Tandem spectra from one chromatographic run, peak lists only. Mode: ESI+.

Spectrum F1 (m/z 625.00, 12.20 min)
strong (>30%): 522.598 523.602 562.368 583.392 583.894 584.384 584.884 606.395 606.896
medium (5-30%): 89.060 100.076 117.091 133.086 201.047 279.094 283.264 311.295 439.319 448.211 524.604 529.408 540.356 546.355 562.871 563.373 573.434 574.438 582.380 585.386 592.369 607.398 614.380

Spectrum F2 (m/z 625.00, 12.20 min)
strong (>30%): 522.598 562.370 562.871 583.393 583.895 584.384 584.885 606.396
medium (5-30%): 89.060 100.076 117.092 133.087 177.113 201.047 279.095 283.264 311.295 439.319 448.211 523.602 529.409 530.413 540.357 540.858 546.358 563.372 573.435 582.378 585.386 592.371 606.897 607.399
weak (<5%): 614.381

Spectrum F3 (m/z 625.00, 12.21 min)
strong (>30%): 522.598 529.408 540.356 562.370 562.871 583.393 583.894 584.384 584.885
medium (5-30%): 89.060 100.077 117.092 133.087 177.113 201.047 279.094 311.295 439.319 443.336 448.211 523.601 530.412 540.857 541.359 546.357 563.373 570.356 573.434 574.438 585.387 592.370 606.395 606.896 607.397

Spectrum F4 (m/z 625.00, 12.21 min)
strong (>30%): 522.599 529.409 540.357 562.369 562.871 583.393 583.894 584.384 584.886
medium (5-30%): 89.060 100.076 117.091 133.087 201.047 279.095 311.295 439.319 440.323 448.211 471.238 518.343 523.603 530.413 540.858 541.359 546.357 563.373 570.357 573.435 582.380 585.386 592.372 606.396 606.897

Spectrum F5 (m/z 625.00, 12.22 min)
strong (>30%): 522.598 529.408 540.356 540.857 562.369 562.871 583.393 583.895 584.385
medium (5-30%): 89.061 117.092 133.086 177.113 201.047 242.249 279.094 311.295 439.319 448.211 471.237 518.343 518.846 523.602 530.412 541.358 546.356 563.373 570.356 573.434 582.381 584.885 585.385 606.395

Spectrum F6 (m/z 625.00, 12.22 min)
strong (>30%): 518.343 522.598 529.408 540.356 540.858 562.369 562.871 583.392 583.894 584.387
medium (5-30%): 89.060 100.077 117.092 133.087 177.113 201.047 242.248 279.094 311.296 324.328 439.319 448.212 471.237 518.844 523.602 530.412 541.359 546.354 563.372 573.435 582.380 584.886 585.386

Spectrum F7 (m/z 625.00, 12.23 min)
strong (>30%): 518.343 518.845 522.598 529.408 540.356 540.858 562.369 562.870 583.393 583.893
medium (5-30%): 89.060 100.076 133.087 201.047 242.249 279.094 311.296 324.327 369.297 439.318 448.211 471.237 496.330 519.346 523.602 530.412 541.359 563.373 573.434 582.380 584.388 584.885

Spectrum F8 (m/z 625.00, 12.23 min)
strong (>30%): 518.343 518.844 522.599 529.408 540.356 540.857 562.369 583.393 583.894
medium (5-30%): 89.060 100.076 124.087 133.087 201.047 242.248 279.094 311.296 324.326 369.299 448.210 471.237 496.329 496.832 519.346 523.601 530.413 541.359 562.870 563.374 573.434 582.380 584.392

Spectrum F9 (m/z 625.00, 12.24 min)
strong (>30%): 242.248 496.330 518.343 518.845 529.409 540.356 540.857 583.392
medium (5-30%): 89.060 100.076 133.087 201.047 279.094 311.294 324.326 369.299 448.212 471.237 496.831 519.346 522.598 523.601 530.412 541.358 562.369 562.870 573.434 582.379 583.894 584.395

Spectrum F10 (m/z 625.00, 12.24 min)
strong (>30%): 201.047 279.094 496.330 496.831 518.342 518.844 529.407 540.356 583.392
medium (5-30%): 89.060 100.076 133.087 242.248 311.294 324.326 369.298 448.211 471.237 474.315 519.346 522.597 530.411 540.857 541.358 562.371 573.434 582.380 583.894

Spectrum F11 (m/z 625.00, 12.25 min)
strong (>30%): 201.047 279.095 496.329 496.832 518.343 518.845 529.408 540.355 583.393
medium (5-30%): 89.060 100.076 133.087 242.248 311.295 369.299 448.212 471.236 474.317 497.333 519.346 522.598 530.412 540.857 548.613 573.434 582.379 583.895 584.397

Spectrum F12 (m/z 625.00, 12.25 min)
strong (>30%): 201.047 279.094 471.238 474.317 496.329 496.832 518.343 518.844 529.408 583.393
medium (5-30%): 100.076 133.086 207.033 311.295 369.299 443.337 448.211 474.818 485.382 487.326 497.334 519.345 522.598 530.411 540.357 548.614 573.435 582.378 583.894

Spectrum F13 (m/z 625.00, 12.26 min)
strong (>30%): 201.047 279.094 471.237 474.316 474.818 496.329 496.831 518.344 529.409 583.392
medium (5-30%): 100.076 124.087 133.087 207.033 369.298 448.212 485.381 497.332 518.844 522.597 530.413 548.614 573.435 583.894 599.451 616.397

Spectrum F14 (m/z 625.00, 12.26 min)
strong (>30%): 201.047 279.094 471.237 474.317 474.818 496.330 496.831 529.408 583.392
medium (5-30%): 100.076 133.086 369.298 443.336 448.211 452.304 485.382 487.327 518.344 522.599 530.411 548.614 562.408 573.435 582.381 583.894 599.451 616.062 616.396

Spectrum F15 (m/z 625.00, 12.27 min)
strong (>30%): 201.047 279.095 369.298 471.237 474.317 474.818 485.382 496.329 529.408 562.408 583.391 599.451
medium (5-30%): 100.077 133.087 448.212 452.303 496.831 522.599 530.412 548.614 573.433 582.377 583.894 616.397

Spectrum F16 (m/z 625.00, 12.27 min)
strong (>30%): 201.047 279.094 369.298 452.303 471.237 474.316 474.818 485.381 529.408 562.407 583.391 599.450
medium (5-30%): 100.076 133.086 452.805 496.329 522.597 530.411 548.612 563.409 582.377 583.895 612.411 616.061 616.396

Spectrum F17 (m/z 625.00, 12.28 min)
strong (>30%): 201.047 279.094 369.298 452.303 471.237 474.317 485.382 529.408 548.614 562.408 583.392 599.450
medium (5-30%): 100.076 133.086 443.335 452.805 474.817 522.600 530.412 536.613 563.409 582.376 583.893 612.411 616.061 616.394

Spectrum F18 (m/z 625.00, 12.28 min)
strong (>30%): 201.047 279.094 369.298 452.305 471.237 474.316 485.382 529.408 536.614 548.614 562.408 583.392 599.449 612.411
medium (5-30%): 100.076 133.087 290.192 443.335 452.805 522.598 530.412 563.409 582.377 583.895 612.914 616.062

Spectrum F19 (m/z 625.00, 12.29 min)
strong (>30%): 201.047 279.094 369.298 471.237 485.381 529.408 536.613 548.613 562.408 583.392 599.450 612.412
medium (5-30%): 100.076 124.087 133.087 397.201 443.335 452.302 522.598 530.412 537.618 563.409 582.377 612.914 616.062 616.396

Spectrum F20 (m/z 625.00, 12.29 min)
strong (>30%): 201.047 279.094 369.298 471.237 485.381 529.407 536.614 562.408 612.411
medium (5-30%): 100.076 117.091 133.087 397.200 443.335 452.303 472.240 486.385 522.601 530.411 537.616 548.615 582.375 583.391 599.450 612.916 616.059 616.395

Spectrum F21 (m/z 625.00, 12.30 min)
strong (>30%): 201.047 279.094 369.298 471.236 485.382 529.408 536.613 612.411 612.915
medium (5-30%): 100.076 117.091 124.088 133.086 397.201 443.334 472.240 486.385 522.598 530.411 537.616 548.615 562.407 582.376 583.391 599.450 616.396

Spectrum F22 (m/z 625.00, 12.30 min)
strong (>30%): 201.047 279.094 369.297 471.237 485.382 529.408 536.612 612.412 612.916
medium (5-30%): 100.076 117.092 124.086 133.087 175.016 194.116 397.200 443.335 472.240 486.387 522.598 548.613 567.364 582.376 583.390 608.463 613.414 616.059 616.395

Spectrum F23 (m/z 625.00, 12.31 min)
strong (>30%): 201.047 279.094 369.298 471.237 485.382 529.408 612.413 612.916
medium (5-30%): 100.076 117.091 124.087 133.086 175.016 194.116 397.200 443.336 472.241 486.384 522.597 536.614 550.409 567.363 582.376 583.391 608.463 613.415 616.062 616.395

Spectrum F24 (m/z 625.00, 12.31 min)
strong (>30%): 175.016 201.047 279.094 369.297 471.237 485.381 529.408 612.412 612.915
medium (5-30%): 100.076 117.091 124.087 133.086 194.116 397.200 443.336 472.241 486.385 487.369 522.599 536.614 567.363 582.376 583.392 608.461 613.416 616.397

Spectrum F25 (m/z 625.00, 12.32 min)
strong (>30%): 175.016 201.047 279.094 369.298 471.237 485.382 529.409 612.413 612.914
medium (5-30%): 100.076 117.092 124.087 133.086 194.117 397.201 421.249 441.354 443.334 472.241 486.386 536.614 583.387 608.463 613.414 615.517 616.062 616.397

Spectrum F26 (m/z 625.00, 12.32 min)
strong (>30%): 201.047 279.095 369.298 471.237 485.382 612.413 612.914
medium (5-30%): 100.076 117.091 124.087 133.086 175.016 175.133 397.201 441.356 443.336 472.241 486.385 487.211 529.409 552.687 583.390 601.388 608.460 613.417 615.518 616.395

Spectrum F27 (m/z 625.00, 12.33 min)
strong (>30%): 201.047 279.095 369.298 471.237 485.382 612.413 612.915
medium (5-30%): 89.060 100.077 117.092 124.087 133.087 175.016 397.201 441.355 443.334 472.240 486.386 487.211 487.364 529.408 551.392 582.376 583.391 601.383 608.463 613.416 615.519

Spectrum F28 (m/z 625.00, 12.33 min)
strong (>30%): 201.047 279.094 369.298 471.237 485.381 612.413 612.915
medium (5-30%): 89.060 100.076 117.092 124.088 133.086 175.134 397.202 441.356 443.335 472.240 486.385 487.212 529.410 551.393 553.023 567.365 583.386 601.386 608.462 613.418 617.460

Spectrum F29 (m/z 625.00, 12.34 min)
strong (>30%): 201.047 279.094 369.297 471.237 485.382 612.413 612.915
medium (5-30%): 89.060 100.076 117.091 124.087 133.087 175.134 397.199 441.354 443.335 472.240 486.386 487.211 529.408 552.689 583.385 601.387 613.416 616.397 617.460 618.465

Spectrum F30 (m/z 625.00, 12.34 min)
strong (>30%): 201.047 471.237 485.382 612.413 612.915 617.461
medium (5-30%): 89.060 100.076 117.091 124.088 133.087 175.133 279.094 369.298 397.201 441.356 443.336 472.242 486.386 487.211 487.371 529.409 538.347 567.364 573.435 583.390 601.389 613.417 618.465

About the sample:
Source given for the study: cover crops
Study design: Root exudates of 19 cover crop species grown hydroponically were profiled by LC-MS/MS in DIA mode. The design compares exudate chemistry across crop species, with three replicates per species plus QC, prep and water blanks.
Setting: hydroponic
Method: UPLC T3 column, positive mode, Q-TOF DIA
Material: root exudate
Data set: CoverCrop RootExudates LCMS/MS DIA
